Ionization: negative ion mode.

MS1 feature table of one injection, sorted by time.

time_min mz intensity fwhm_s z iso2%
6.61 701.535 9.7e0 8 - -
6.63 322.745 2.0e1 8 - -
6.63 163.879 1.9e1 9 - -
6.63 454.663 1.8e1 12 - -
6.63 403.705 1.2e1 8 - -
6.65 192.880 1.5e1 33 - -
6.65 461.751 1.4e1 7 - -
6.65 399.709 8.1e0 10 - -
6.67 309.776 2.6e1 10 - -
6.67 496.706 2.3e1 6 - -
6.67 531.695 2.2e1 15 - -
6.67 529.686 2.0e1 4 - -
6.67 146.927 1.6e1 9 - -
6.68 190.884 2.2e1 7 - -
6.68 174.892 1.8e1 12 - -
6.68 645.608 1.1e1 7 - -
6.68 100.925 1.0e1 13 - -
6.68 485.635 9.1e0 9 - -
6.70 595.562 1.7e1 10 - -
6.70 718.542 7.1e0 13 - -
6.72 270.853 2.9e1 34 - -
6.72 102.931 2.8e1 33 - -
6.72 418.763 2.2e1 8 - -
6.72 447.652 1.2e1 8 - -
6.73 312.764 2.9e1 5 - -
6.73 557.633 1.4e1 17 - -
6.75 238.863 2.1e1 15 - -
6.75 525.665 1.3e1 8 - -
6.77 262.810 2.1e1 22 - -
6.77 590.563 1.4e1 7 - -
6.78 365.711 2.7e1 8 - -
6.78 296.785 2.1e1 6 - -
6.78 316.856 1.6e1 17 - -
6.78 180.846 1.0e1 7 - -
6.78 403.695 9.6e0 5 - -
6.78 545.603 9.1e0 5 - -
6.80 627.642 1.5e1 7 - -
6.80 184.883 1.5e1 6 - -
6.80 356.707 1.0e1 6 - -
6.80 180.932 1.0e1 18 - -
6.82 142.887 2.6e1 60 - -
6.82 535.682 1.4e1 10 - -
6.82 542.710 1.3e1 12 - -
6.84 363.708 2.5e1 17 - -
6.84 340.847 2.5e1 31 - -
6.84 243.850 1.8e1 13 - -
6.84 200.885 1.3e1 18 - -
6.85 218.820 2.5e1 11 - -
6.85 217.820 2.0e1 8 - -
6.85 186.880 1.3e1 20 - -
6.85 104.924 1.0e1 8 - -
6.87 190.881 2.7e1 28 - -
6.87 187.881 1.9e1 17 - -
6.87 438.661 1.0e1 8 - -
6.89 163.888 1.9e1 6 - -
6.89 480.230 1.8e1 9 - -
6.89 206.866 1.2e1 10 - -
6.89 295.748 1.0e1 6 - -
6.90 242.849 2.6e1 9 - -
6.92 360.710 2.3e1 9 - -
6.94 146.923 2.3e1 21 - -
6.94 250.935 2.1e1 6 - -
6.94 246.848 2.1e1 12 - -
6.94 148.897 2.0e1 9 - -
6.94 100.928 1.5e1 19 - -
6.95 163.883 1.8e1 21 - -
6.95 247.930 1.6e1 13 - -
6.95 115.915 1.5e1 13 - -
6.99 322.740 2.1e1 11 - -
6.99 216.819 1.9e1 11 - -
6.99 174.889 1.7e1 18 - -
6.99 237.862 1.2e1 9 - -
7.01 312.772 2.7e1 7 - -
7.01 234.861 1.6e1 5 - -
7.01 236.867 1.4e1 9 - -
7.02 248.932 2.6e1 17 - -
7.02 137.001 2.4e1 46 - -
7.04 430.766 1.4e1 9 - -
7.04 189.883 8.6e0 8 - -
7.06 180.937 8.6e0 8 - -
7.07 244.848 2.4e1 8 - -
7.09 496.697 2.4e1 6 - -
7.09 482.669 2.0e1 8 - -
7.11 342.843 2.5e1 18 - -
7.12 104.924 1.5e1 15 - -
7.12 402.781 1.2e1 7 - -
7.14 250.931 2.7e1 20 - -
7.14 248.929 2.5e1 15 - -
7.14 322.743 2.2e1 13 - -
7.14 316.740 1.2e1 14 - -
7.14 174.852 1.1e1 15 - -
7.14 204.881 1.0e1 6 - -
7.14 178.873 9.6e0 10 - -
7.14 160.930 9.1e0 9 - -
7.16 361.699 2.4e1 17 - -
7.18 342.837 2.7e1 8 - -
7.18 188.879 2.0e1 43 - -
7.18 416.745 1.4e1 6 - -
7.19 529.681 2.2e1 10 - -
7.21 202.888 2.8e1 14 - -
